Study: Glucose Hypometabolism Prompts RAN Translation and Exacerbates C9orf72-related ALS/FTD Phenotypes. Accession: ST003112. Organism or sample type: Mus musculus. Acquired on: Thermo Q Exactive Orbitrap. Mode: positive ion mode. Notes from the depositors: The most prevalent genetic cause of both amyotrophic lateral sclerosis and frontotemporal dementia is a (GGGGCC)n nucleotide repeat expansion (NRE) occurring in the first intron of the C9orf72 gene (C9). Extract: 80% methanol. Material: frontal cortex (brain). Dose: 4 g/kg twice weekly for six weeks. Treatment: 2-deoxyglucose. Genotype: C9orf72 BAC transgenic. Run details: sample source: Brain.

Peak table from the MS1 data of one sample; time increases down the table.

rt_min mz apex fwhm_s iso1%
12.50 400.899 7.6e4 11 -
12.50 292.078 5.5e4 12 -
12.50 450.924 3.8e4 12 -
12.50 279.004 3.8e4 28 -
12.50 531.862 3.7e4 19 -
12.50 477.911 2.9e4 15 -
12.50 414.883 2.7e4 24 -
12.52 112.050 1.5e5 33 -
12.52 262.138 5.3e4 13 -
12.52 304.078 4.6e4 11 -
12.52 573.818 3.4e4 18 -
12.52 278.097 3.3e4 14 -
12.52 409.940 3.1e4 10 -
12.52 218.942 2.8e4 16 -
12.52 414.895 2.4e4 16 -
12.54 116.010 1.2e5 14 -
12.54 353.919 1.1e5 21 -
12.54 213.987 2.8e4 9 -
12.56 287.063 1.5e5 14 -
12.56 230.065 3.3e4 14 -
12.56 301.151 3.0e4 16 -
12.56 654.767 2.7e4 20 -
12.56 290.145 2.6e4 11 -
12.56 263.027 2.6e4 18 -
12.58 176.961 5.1e4 20 -
12.58 147.983 3.5e4 48 -
12.58 514.835 2.6e4 10 -
12.58 322.089 2.6e4 15 -
12.60 278.062 3.1e5 18 7
12.60 145.049 3.7e4 14 -
12.60 108.068 2.7e4 157 -
12.62 291.129 3.2e5 11 11
12.62 191.066 1.5e5 14 -
12.62 212.105 4.7e4 18 -
12.62 460.822 4.4e4 21 -
12.62 263.052 4.0e4 14 -
12.62 87.063 2.5e4 27 -
12.64 243.026 3.5e5 16 9
12.64 283.018 1.6e5 16 -
12.64 260.052 7.6e4 14 -
12.64 276.107 5.2e4 19 -
12.64 416.871 4.2e4 31 -
12.66 146.027 8.9e4 18 -
12.66 109.028 6.7e4 13 -
12.66 207.005 4.3e4 11 -
12.66 218.065 4.3e4 13 -
12.66 163.125 3.3e4 34 -
12.66 235.912 3.0e4 113 -
12.66 225.015 3.0e4 17 -
12.66 578.773 2.4e4 20 -
12.68 562.153 1.8e5 15 24
12.68 446.104 3.0e4 11 -
12.71 358.874 7.3e4 37 -
12.71 185.128 5.9e4 17 -
12.71 240.924 4.9e4 51 -
12.71 233.914 3.7e4 51 -
12.71 273.147 3.4e4 28 -
12.73 206.065 1.1e5 34 -
12.73 323.089 9.1e4 18 -
12.73 286.067 3.3e4 10 -
12.75 261.036 3.2e5 23 -
12.75 369.248 8.1e4 22 20
12.77 243.073 1.5e5 31 -
12.77 76.076 3.8e4 62 -
12.77 164.081 3.1e4 104 -
12.79 212.105 4.8e4 12 -
12.79 404.094 4.1e4 12 -
12.81 188.115 1.3e5 12 -
12.81 179.127 5.9e4 35 -
12.81 165.113 4.3e4 253 -
12.81 348.139 3.1e4 10 -
12.83 313.028 1.4e5 13 -
12.83 568.092 3.8e4 12 -
12.85 219.005 3.0e5 12 7
12.85 237.015 2.0e5 12 -
12.85 308.074 1.6e5 12 -
12.85 291.046 1.3e5 12 -
12.85 290.062 9.9e4 12 -
12.85 375.222 5.2e4 12 -
12.85 422.034 4.2e4 15 -
12.85 459.114 3.3e4 10 -
12.85 405.008 2.6e4 10 -
12.88 357.248 8.5e4 21 -
12.88 213.094 4.2e4 81 -
12.88 140.994 2.9e4 10 -
12.88 255.025 2.9e4 9 -
12.88 132.081 2.5e4 14 -
12.88 140.034 2.4e4 269 -
12.90 321.057 5.5e4 13 -
12.90 219.169 4.2e4 13 -
12.90 117.065 4.1e4 371 -
12.90 142.049 3.5e4 329 -
12.90 152.047 2.8e4 299 -
12.92 303.046 1.6e5 13 -
12.94 343.039 2.7e4 10 -
12.94 304.078 2.7e4 8 -
12.96 449.075 4.6e4 14 -
12.96 380.857 4.4e4 24 -
13.01 212.086 5.7e4 28 -
13.01 172.096 4.4e4 327 -
13.01 190.097 3.7e4 115 -
13.01 163.127 3.7e4 19 -
13.01 380.111 2.6e4 18 -
13.01 208.133 2.6e4 240 -
13.03 163.126 3.4e4 56 -
13.05 158.922 2.4e4 40 -
13.07 305.079 1.2e5 21 -
13.07 273.047 7.6e4 18 -
13.07 305.133 3.7e4 22 -
13.07 161.128 3.7e4 20 -
13.09 262.906 3.8e4 90 -
13.09 688.135 3.3e4 11 -
13.09 300.891 2.5e4 18 -
13.09 125.090 2.5e4 242 -
13.09 163.086 2.3e4 275 -
13.11 232.169 2.3e4 79 -
13.11 331.001 2.3e4 81 -
13.13 309.164 2.5e4 20 -
13.15 189.166 8.2e4 16 -
13.15 346.123 8.1e4 14 -
13.15 144.138 7.8e4 45 -
13.15 405.160 5.5e4 15 -
13.15 189.171 4.7e4 16 -
13.15 374.154 3.8e4 25 -
13.15 364.083 3.3e4 10 -
13.15 126.074 2.4e4 307 -
13.17 386.046 4.1e5 12 11
13.17 727.120 1.0e5 10 24
13.17 442.041 5.3e4 11 -
13.17 417.160 4.8e4 15 -
13.17 506.004 3.7e4 15 -
13.17 94.065 3.5e4 352 -
13.17 402.020 3.3e4 11 -
13.17 431.175 3.3e4 15 -
13.17 522.007 3.1e4 11 -
13.17 543.989 2.7e4 7 -
13.17 315.157 2.6e4 113 -
13.17 244.190 2.5e4 189 -
13.20 190.156 1.2e5 14 -
13.20 257.148 5.9e4 73 -
13.20 205.154 4.6e4 21 -
13.20 212.105 4.3e4 20 -
13.20 749.101 2.6e4 6 -
13.20 186.148 2.4e4 47 -
13.20 462.040 2.4e4 10 -
13.22 152.056 4.4e5 14 5
13.22 323.089 1.6e5 12 13
13.22 178.992 6.0e4 15 -
13.22 262.050 5.7e4 15 -
13.22 207.158 4.8e4 366 -
13.22 422.104 3.1e4 14 -
13.22 216.160 3.0e4 330 -
13.22 330.039 3.0e4 15 -
13.22 257.098 3.0e4 38 -
13.22 131.089 2.9e4 87 -
13.22 115.063 2.6e4 77 -
13.22 247.094 2.4e4 11 -
13.24 170.092 7.2e4 192 -
13.24 366.095 6.7e4 11 -
13.24 519.177 5.8e4 28 -
13.24 212.086 5.6e4 20 -
13.24 298.186 4.7e4 24 -
13.24 329.073 3.6e4 9 -
13.24 97.039 3.4e4 326 -
13.24 235.079 2.8e4 12 -
13.24 122.081 2.6e4 228 -
13.26 388.341 3.4e5 477 -
13.26 191.066 7.7e4 10 -
13.26 212.148 6.6e4 81 -
13.26 291.117 5.9e4 11 -
13.26 302.062 4.2e4 32 -
13.26 624.093 4.2e4 11 -
13.26 186.112 3.0e4 300 -
13.26 215.094 2.9e4 76 -
13.26 554.076 2.8e4 9 -
13.26 266.041 2.6e4 11 -
13.28 243.026 2.0e5 12 -
13.28 225.015 1.6e5 11 -
13.28 140.010 5.1e4 14 -
13.28 252.143 4.8e4 73 -
13.28 284.052 4.1e4 10 -
13.28 198.075 4.0e4 12 -
13.28 209.138 2.9e4 77 -
13.28 168.101 2.4e4 120 -
13.30 283.018 2.0e5 14 -
13.30 127.039 1.0e5 12 -
13.30 207.005 3.5e4 12 -
13.30 145.133 2.9e4 325 -
13.30 196.125 2.6e4 68 -
13.32 405.008 3.3e5 14 10
13.32 359.084 3.0e5 13 11
13.32 422.034 3.0e5 15 11
13.32 538.082 1.2e5 11 -
13.32 589.042 1.1e5 14 -
13.32 334.123 5.9e4 14 -
13.32 97.076 4.7e4 352 -
13.32 567.060 3.6e4 14 -
13.32 230.139 3.2e4 258 -
13.32 665.037 2.6e4 8 -
13.32 305.000 2.5e4 14 -
